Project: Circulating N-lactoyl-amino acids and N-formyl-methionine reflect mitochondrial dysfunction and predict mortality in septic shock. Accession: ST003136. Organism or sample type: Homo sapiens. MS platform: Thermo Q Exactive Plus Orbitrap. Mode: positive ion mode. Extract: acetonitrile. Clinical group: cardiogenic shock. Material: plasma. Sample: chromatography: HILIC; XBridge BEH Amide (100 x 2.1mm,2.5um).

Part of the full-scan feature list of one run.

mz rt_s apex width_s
352.162 411 7.3e4 10
705.047 411 6.9e4 10
451.203 412 5.3e5 7
629.152 412 2.4e5 7
403.083 412 2.1e5 6
451.167 412 1.7e5 5
204.110 412 1.2e5 5
396.989 412 1.1e5 20
148.060 412 1.0e5 18
162.076 412 9.5e4 30
176.103 412 9.4e4 20
409.104 412 9.4e4 6
689.081 412 8.7e4 8
137.071 412 8.7e4 63
73.076 412 8.6e4 305
390.982 412 8.6e4 7
256.300 412 8.5e4 241
336.139 412 7.0e4 10
226.105 412 6.9e4 6
152.071 412 6.5e4 81
130.159 412 6.2e4 270
276.119 412 6.1e4 6
76.076 412 6.1e4 28
337.061 413 9.4e5 18
282.057 413 7.8e5 7
323.181 413 5.3e5 7
110.071 413 5.2e5 6
473.148 413 3.2e5 5
359.043 413 2.9e5 22
329.201 413 2.9e5 6
157.061 413 2.5e5 70
221.132 413 1.4e5 13
357.232 413 1.4e5 6
367.207 413 1.1e5 6
651.134 413 9.3e4 7
350.210 413 9.2e4 8
127.050 413 7.6e4 43
315.269 413 6.5e4 8
370.999 413 6.2e4 24
177.087 414 1.0e6 22
124.087 414 4.1e5 47
257.074 414 3.3e5 17
351.212 414 3.2e5 6
419.177 414 2.7e5 11
353.035 414 1.3e5 22
120.066 414 9.0e4 29
146.118 414 7.9e4 42
394.145 414 5.9e4 6
114.091 416 4.5e5 82
450.158 416 1.7e5 6
135.096 416 1.2e5 33
342.188 416 8.7e4 6
176.067 416 8.6e4 24
171.090 416 6.9e4 29
129.102 417 6.8e5 9
381.025 417 9.7e4 25
365.105 417 7.6e4 11
211.069 417 6.8e4 17
133.061 417 6.4e4 34
301.170 418 5.9e5 9
350.228 418 6.5e4 7
527.158 418 6.3e4 15
239.139 421 4.5e5 7
332.193 421 1.5e5 6
359.124 421 1.2e5 45
353.141 421 5.8e4 10
247.140 422 1.1e6 8
110.071 422 8.4e5 32
219.134 422 2.1e5 8
331.147 422 2.0e5 11
255.047 422 1.7e5 13
255.134 422 1.6e5 8
319.161 422 1.0e5 8
347.121 422 9.8e4 13
318.177 422 8.6e4 10
430.161 422 8.4e4 42
227.064 422 8.1e4 16
277.029 422 7.9e4 14
375.098 422 7.7e4 61
436.142 422 7.1e4 6
315.185 423 7.9e5 8
291.155 423 2.7e5 8
297.175 423 1.3e5 8
293.002 423 5.9e4 13
278.987 426 1.1e6 11
284.995 426 4.3e5 21
306.977 426 1.8e5 27
185.032 426 8.6e4 32
300.969 426 8.3e4 19
196.010 426 8.2e4 27
204.134 429 2.4e5 12
144.102 429 1.8e5 10
266.161 429 7.1e4 9
225.123 431 3.8e5 8
226.116 431 2.6e5 13
242.090 431 1.9e5 13
223.075 431 1.7e5 14
245.057 431 8.2e4 14
261.031 431 6.4e4 10
169.058 433 1.7e5 33
